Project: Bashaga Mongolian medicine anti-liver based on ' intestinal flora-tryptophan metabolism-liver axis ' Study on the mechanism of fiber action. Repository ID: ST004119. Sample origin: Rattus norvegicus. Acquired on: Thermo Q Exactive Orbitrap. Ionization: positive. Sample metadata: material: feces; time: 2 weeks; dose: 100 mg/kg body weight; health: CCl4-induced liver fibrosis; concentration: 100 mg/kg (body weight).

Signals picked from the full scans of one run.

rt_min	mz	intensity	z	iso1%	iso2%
1.47	266.1597	1.8e5	-	-	-
1.47	235.1287	1.7e5	-	-	-
1.51	149.9404	1.9e6	-	-	-
1.51	134.0602	1.7e6	-	-	-
1.51	206.1023	1.3e6	-	-	-
1.51	164.0918	1.2e6	-	-	-
1.51	451.0298	1.2e6	-	-	-
1.51	272.9633	1.0e6	-	-	-
1.51	258.1099	8.9e5	-	-	-
1.51	133.9269	8.8e5	-	-	-
1.51	382.0429	8.3e5	-	-	-
1.51	172.9564	8.3e5	-	-	-
1.51	381.0792	8.1e5	-	-	-
1.51	289.1503	8.0e5	-	-	-
1.51	198.0852	7.9e5	-	-	-
1.51	151.9375	7.7e5	-	-	-
1.51	219.1702	7.6e5	-	-	-
1.51	303.1549	7.5e5	-	-	-
1.51	180.0867	7.4e5	-	-	-
1.51	333.1654	6.8e5	-	-	-
1.51	132.0656	6.5e5	-	-	-
1.51	194.1023	6.2e5	-	-	-
1.51	198.0972	6.1e5	-	-	-
1.51	192.1230	6.0e5	-	-	-
1.51	260.1968	5.8e5	-	-	-
1.51	249.0454	5.7e5	-	-	-
1.51	247.9851	5.4e5	-	-	-
1.51	204.0978	5.0e5	-	-	-
1.51	302.1346	4.9e5	-	-	-
1.51	224.1128	4.7e5	-	-	-
1.51	233.9821	4.4e5	-	-	-
1.51	236.1128	4.3e5	-	-	-
1.51	247.1651	4.2e5	-	-	-
1.51	308.1338	4.1e5	-	-	-
1.51	151.0867	4.0e5	-	-	-
1.51	196.1082	3.8e5	-	-	-
1.51	124.0759	3.2e5	-	-	-
1.51	222.1344	3.2e5	-	-	-
1.51	262.1396	3.2e5	-	-	-
1.51	230.1863	2.7e5	-	-	-
1.51	240.0980	2.4e5	-	-	-
1.51	272.1239	2.4e5	-	-	-
1.51	149.0577	2.2e5	-	-	-
1.51	344.1451	2.1e5	-	-	-
1.51	263.0873	2.0e5	-	-	-
1.51	326.1446	1.9e5	-	-	-
1.51	297.9855	1.8e5	-	-	-
1.51	293.1344	1.8e5	-	-	-
1.54	113.0713	1.7e6	-	-	-
1.54	234.9899	1.2e6	-	-	-
1.54	275.1600	6.9e5	1	13	-
1.54	134.0813	6.8e5	-	-	-
1.54	330.1180	6.5e5	-	-	-
1.54	220.9742	5.9e5	-	-	-
1.54	279.0000	5.9e5	-	-	-
1.54	253.0004	5.8e5	-	-	-
1.54	157.0609	5.7e5	-	-	-
1.54	146.0812	5.6e5	-	-	-
1.54	200.1758	5.5e5	-	-	-
1.54	262.9848	4.6e5	-	-	-
1.54	127.0391	4.5e5	-	-	-
1.54	316.1027	4.1e5	-	-	-
1.54	294.0031	4.1e5	-	-	-
1.54	130.0976	3.9e5	-	-	-
1.54	114.0553	3.6e5	-	-	-
1.54	275.9928	3.1e5	-	-	-
1.54	230.0771	3.0e5	-	-	-
1.54	215.9715	2.9e5	-	-	-
1.54	230.1017	2.8e5	-	-	-
1.54	205.1183	2.6e5	-	-	-
1.54	415.0530	2.5e5	-	-	-
1.54	224.5999	2.4e5	-	-	-
1.54	298.0964	2.3e5	-	-	-
1.54	158.0924	2.3e5	-	-	-
1.54	131.0340	2.2e5	-	-	-
1.54	163.0601	2.1e5	-	-	-
1.54	130.0614	2.0e5	-	-	-
1.58	246.1812	2.2e6	1	13	-
1.58	155.9745	1.6e6	-	-	-
1.58	166.0533	8.7e5	-	-	-
1.58	208.1180	8.5e5	-	-	-
1.58	206.1387	8.4e5	-	-	-
1.58	173.0922	5.2e5	-	-	-
1.58	245.0767	4.6e5	-	-	-
1.58	198.9689	3.8e5	-	-	-
1.58	236.1491	3.7e5	-	-	-
1.58	216.9794	3.3e5	-	-	-
1.58	177.0871	2.8e5	-	-	-
1.58	292.1137	2.8e5	-	-	-
1.58	172.9737	2.3e5	-	-	-
1.58	314.1343	2.3e5	-	-	-
1.58	262.0007	2.2e5	-	-	-
1.58	238.1284	2.1e5	-	-	-
1.58	173.9611	2.1e5	-	-	-
1.61	175.1078	2.3e6	1	10	82
1.61	178.0198	1.9e6	-	-	-
1.61	173.0422	1.8e6	-	-	-
1.61	240.9559	1.8e6	-	-	-
1.61	222.9899	1.8e6	-	-	-
1.61	355.0321	1.7e6	-	-	-
1.61	295.0111	1.4e6	-	-	-
1.61	132.9584	1.4e6	-	-	-
1.61	263.9928	1.4e6	-	-	-
1.61	204.9794	1.3e6	-	-	-
1.61	248.9895	1.2e6	-	-	-
1.61	133.0596	1.1e6	-	-	-
1.61	174.0761	9.1e5	-	-	-
1.61	176.1281	8.5e5	-	-	-
1.61	144.9583	8.3e5	-	-	-
1.61	202.1914	7.2e5	-	-	-
1.61	246.0059	7.1e5	-	-	-
1.61	421.0189	6.9e5	-	-	-
1.61	218.1023	6.5e5	-	-	-
1.61	193.0251	6.4e5	-	-	-
1.61	219.0350	6.3e5	-	-	-
1.61	235.0126	6.0e5	-	-	-
1.61	133.0496	5.6e5	-	-	-
1.61	325.0214	5.6e5	-	-	-
1.61	385.0427	5.5e5	-	-	-
1.61	270.1004	5.5e5	-	-	-
1.61	170.0336	5.2e5	-	-	-
1.61	233.1608	5.2e5	-	-	-
1.61	115.0392	4.9e5	-	-	-
1.61	242.9529	4.8e5	-	-	-
1.61	277.0005	4.8e5	-	-	-
1.61	184.0199	4.8e5	-	-	-
1.61	234.1336	4.8e5	-	-	-
1.61	249.9771	4.4e5	-	-	-
1.61	244.1654	4.2e5	-	-	-
1.61	158.0813	4.2e5	-	-	-
1.61	203.9716	4.1e5	-	-	-
1.61	168.0866	4.0e5	-	-	-
1.61	391.0088	3.9e5	-	-	-
1.61	167.9743	3.8e5	-	-	-
1.61	243.1451	3.8e5	-	-	-
1.61	260.0530	3.4e5	-	-	-
1.61	282.1184	3.4e5	-	-	-
1.61	267.9750	3.3e5	-	-	-
1.61	169.0145	3.1e5	-	-	-
1.61	249.9877	3.0e5	-	-	-
1.61	160.9531	2.9e5	-	-	-
1.61	277.1393	2.8e5	-	-	-
1.61	291.1370	2.8e5	-	-	-
1.61	402.1619	2.8e5	-	-	-
1.61	156.9584	2.6e5	-	-	-
1.61	185.9609	2.6e5	-	-	-
1.61	150.0762	2.5e5	-	-	-
1.61	190.9638	2.4e5	-	-	-
1.61	115.9643	2.4e5	-	-	-
1.61	227.9952	2.3e5	-	-	-
1.61	185.9848	2.3e5	-	-	-
1.61	263.0051	2.2e5	-	-	-
1.61	124.5259	2.2e5	-	-	-
1.61	168.9583	2.2e5	-	-	-
1.61	248.1239	2.1e5	-	-	-
1.61	220.0815	2.1e5	-	-	-
1.61	128.9635	1.9e5	-	-	-
1.61	191.0662	1.9e5	-	-	-
1.61	202.9637	1.8e5	-	-	-
1.65	164.9845	2.3e6	-	-	-
1.65	178.1073	1.7e6	-	-	-
1.65	206.9951	1.7e6	-	-	-
1.65	232.9743	1.1e6	-	-	-
1.65	225.1232	1.0e6	-	-	-
1.65	216.1230	6.3e5	-	-	-
1.65	250.1284	5.5e5	-	-	-
1.65	310.1130	5.0e5	-	-	-
1.65	146.9739	4.2e5	-	-	-
1.65	201.1597	3.8e5	-	-	-
1.65	184.9533	3.3e5	-	-	-
1.65	294.9747	3.1e5	-	-	-
1.65	189.0871	3.1e5	-	-	-
1.65	262.1031	3.1e5	-	-	-
1.65	297.1444	3.1e5	-	-	-
1.65	237.0055	3.0e5	-	-	-
1.65	235.0925	2.2e5	-	-	-
1.65	197.9849	2.1e5	-	-	-
1.65	307.1135	2.0e5	-	-	-
1.65	258.1447	1.9e5	-	-	-
1.65	139.0391	1.7e5	-	-	-
1.69	175.0714	2.0e6	-	-	-
1.69	244.0791	1.7e6	-	-	-
1.69	104.0710	1.4e6	-	-	-
1.69	274.0919	6.2e5	-	-	-
1.69	365.1050	5.5e5	-	-	-
1.69	132.0770	5.1e5	-	-	-
1.69	292.1026	4.1e5	-	-	-
1.69	306.0270	3.5e5	-	-	-
1.69	161.0921	3.4e5	-	-	-
1.69	360.1500	3.1e5	-	-	-
1.69	266.1233	2.8e5	-	-	-
1.69	226.0823	2.6e5	-	-	-
1.69	263.1599	2.5e5	-	-	-
1.72	222.0971	1.5e6	-	-	-
1.72	322.0217	1.3e6	-	-	-
1.72	168.0655	1.2e6	-	-	-
1.72	144.0656	1.2e6	-	-	-
1.72	215.9953	8.9e5	-	-	-
1.72	443.0480	8.6e5	-	-	-
1.72	276.0164	8.1e5	-	-	-
